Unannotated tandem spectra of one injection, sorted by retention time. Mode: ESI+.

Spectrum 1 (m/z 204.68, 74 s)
HIGH (>30%) | 176.82, 163.04, 93.96, 204.77, 149.04, 187.14
MID (10-30%) | 180.52, 133.09, 103.03, 146.18, 112.85, 190.15, 110.16, 194.32

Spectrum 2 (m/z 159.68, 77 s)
HIGH (>30%) | 128.95, 146.56, 88.80, 159.62
MID (10-30%) | 114.70, 141.73, 149.48, 111.80, 131.15, 132.76, 74.74
LOW (<10%) | 102.81, 135.69, 71.04

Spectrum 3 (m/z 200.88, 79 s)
HIGH (>30%) | 128.72
MID (10-30%) | 182.87, 146.82, 110.87
LOW (<10%) | 177.31, 164.84, 100.93, 152.99, 146.15, 176.59, 177.92

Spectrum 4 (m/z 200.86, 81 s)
HIGH (>30%) | 128.78
MID (10-30%) | 182.90, 146.80, 110.94
LOW (<10%) | 110.25, 200.74, 152.91, 127.48, 100.92

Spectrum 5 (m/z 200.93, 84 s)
HIGH (>30%) | 128.77, 182.90
MID (10-30%) | 110.87, 146.64
LOW (<10%) | 100.88, 177.60, 152.65, 127.73, 164.67, 130.76

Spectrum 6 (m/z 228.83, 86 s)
HIGH (>30%) | 210.88, 146.79, 128.83
MID (10-30%) | 140.92, 193.03
LOW (<10%) | 82.91, 209.96, 100.93, 228.81, 70.74, 127.72, 110.86, 199.86, 156.92

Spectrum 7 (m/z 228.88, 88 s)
HIGH (>30%) | 210.88, 146.84, 128.73
MID (10-30%) | 192.86, 140.79
LOW (<10%) | 82.87, 127.52, 145.99, 126.11, 100.36, 187.88, 110.96, 147.93, 186.73

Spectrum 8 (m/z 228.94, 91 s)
HIGH (>30%) | 210.89, 146.79, 128.84
MID (10-30%) | 140.87, 192.98
LOW (<10%) | 127.95, 110.85, 145.95, 82.92, 228.76, 175.07, 209.98, 100.72, 144.61

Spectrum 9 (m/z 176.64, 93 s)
HIGH (>30%) | 158.88, 176.73, 149.13
MID (10-30%) | 135.00, 120.15, 162.39
LOW (<10%) | 147.88, 120.92, 157.94, 78.65, 131.50, 53.14, 119.04, 113.91

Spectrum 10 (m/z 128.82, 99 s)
HIGH (>30%) | 110.87
MID (10-30%) | 100.95, 128.84
LOW (<10%) | 96.86, 71.02, 88.93

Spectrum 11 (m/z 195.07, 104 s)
HIGH (>30%) | 138.03
MID (10-30%) | 166.00, 138.98, 150.29, 69.99, 109.49
LOW (<10%) | 171.81, 195.11, 122.10, 135.17, 129.89, 100.69, 180.05, 183.67

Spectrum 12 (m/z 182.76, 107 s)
HIGH (>30%) | 159.63
MID (10-30%) | 128.78, 141.84, 158.78
LOW (<10%) | 164.79, 182.75, 140.92, 152.84, 157.70, 110.97, 155.36, 154.18, 176.62, 177.39

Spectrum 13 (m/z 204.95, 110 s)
HIGH (>30%) | 149.04, 176.92, 94.02
MID (10-30%) | 194.38, 159.95, 162.88, 176.16, 180.79, 120.11, 186.23
LOW (<10%) | 146.05, 83.96, 205.16, 116.70

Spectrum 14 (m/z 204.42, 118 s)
HIGH (>30%) | 176.85, 204.12, 194.41, 93.95, 163.01
MID (10-30%) | 189.83, 189.07, 132.48, 133.88, 188.10, 176.04, 148.73, 147.92, 185.65

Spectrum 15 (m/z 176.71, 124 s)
HIGH (>30%) | 158.98, 176.81
MID (10-30%) | 149.10
LOW (<10%) | 134.95, 165.81, 157.99, 147.90, 119.96, 145.90, 132.36, 131.04, 96.68, 94.22, 149.93

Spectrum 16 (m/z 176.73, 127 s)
HIGH (>30%) | 158.86, 176.84
MID (10-30%) | 135.00
LOW (<10%) | 149.04, 132.91, 147.97, 106.99, 91.24, 120.04, 153.74, 173.29, 169.93, 174.46, 117.51

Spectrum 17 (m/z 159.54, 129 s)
HIGH (>30%) | 146.65, 128.86, 88.79, 96.89, 130.97, 114.73, 135.55
MID (10-30%) | 149.15, 126.43, 106.52, 132.06, 140.85, 159.86, 72.09

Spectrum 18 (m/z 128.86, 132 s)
HIGH (>30%) | 110.85
MID (10-30%) | 128.68, 100.96
LOW (<10%) | 109.72, 82.79, 100.22

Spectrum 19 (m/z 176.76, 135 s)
HIGH (>30%) | 158.88, 176.80
MID (10-30%) | 135.05, 148.17, 166.57, 148.91
LOW (<10%) | 165.66, 157.68, 163.77, 173.27, 170.59, 120.12, 164.52, 136.26

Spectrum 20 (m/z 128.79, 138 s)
HIGH (>30%) | 110.93, 128.79
MID (10-30%) | 110.02, 101.06
LOW (<10%) | 117.17, 117.88, 86.93, 82.76, 126.38

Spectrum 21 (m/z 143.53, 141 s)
HIGH (>30%) | 132.70, 119.73, 116.07, 115.40, 43.84
MID (10-30%) | 84.95, 117.72, 131.45, 124.70, 114.02, 128.13, 45.82, 96.99
LOW (<10%) | 97.99

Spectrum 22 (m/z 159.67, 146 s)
HIGH (>30%) | 146.67, 128.93, 88.84, 131.01, 141.82
MID (10-30%) | 128.28, 78.89, 114.92, 114.26, 125.75, 159.68, 107.94
LOW (<10%) | 117.08, 150.50

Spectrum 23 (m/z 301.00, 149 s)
HIGH (>30%) | 232.63, 256.84, 285.65, 253.17
MID (10-30%) | 268.51, 245.01, 242.89, 259.55, 246.62, 273.68

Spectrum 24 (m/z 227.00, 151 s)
HIGH (>30%) | 158.76, 199.06
MID (10-30%) | 86.00, 209.12, 181.11, 90.97
LOW (<10%) | 142.98, 100.05, 208.09, 136.02, 85.19, 200.96, 176.84, 182.26

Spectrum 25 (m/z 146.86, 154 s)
HIGH (>30%) | 128.83
MID (10-30%) | 146.96
LOW (<10%) | 118.87, 123.76, 105.63, 124.79, 129.85, 136.68, 135.84, 143.56, 101.00

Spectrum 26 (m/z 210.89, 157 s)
HIGH (>30%) | 192.95, 182.97
MID (10-30%) | 70.12, 126.98, 85.85, 194.13
LOW (<10%) | 175.16, 111.07, 155.00, 83.07, 138.03, 146.76, 85.11, 210.63

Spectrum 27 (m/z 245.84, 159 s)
HIGH (>30%) | 229.00, 120.12, 216.97
MID (10-30%) | 228.17, 200.88, 226.91, 130.84, 70.09, 245.99, 187.69, 235.73, 238.83, 175.17, 221.12

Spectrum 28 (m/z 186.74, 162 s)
HIGH (>30%) | 181.61, 163.75, 128.96
MID (10-30%) | 172.90, 146.54, 135.74, 114.87, 142.80, 169.94, 180.45, 186.99, 162.90, 153.88
LOW (<10%) | 159.12

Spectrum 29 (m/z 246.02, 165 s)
HIGH (>30%) | 228.91
MID (10-30%) | 120.00, 216.91
LOW (<10%) | 245.92, 171.13, 144.94, 217.85, 244.00, 69.72, 103.10, 203.86, 130.90, 188.88, 184.82

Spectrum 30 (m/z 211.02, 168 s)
HIGH (>30%) | 192.98, 183.08, 70.02
MID (10-30%) | 85.96, 167.04, 141.05, 175.00, 126.99, 182.40, 166.11, 70.92, 128.85
LOW (<10%) | 194.15, 132.84

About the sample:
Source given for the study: lichen-associated bacterial communities
Mass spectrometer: Ion trap LC/MS Thermo
Preparation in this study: Bacterial extracts analysed by LC-MS on a Thermo ion trap instrument in positive ionisation mode.
Study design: Extracts of bacteria associated with lichens were profiled by LC-MS in positive mode. The design has no explicit treatment groups; each run is a different isolate or community.
Sample: method: positive mode, ion trap LC-MS
Study: lichen-associated bacterial communities extracts positive mode
Accession: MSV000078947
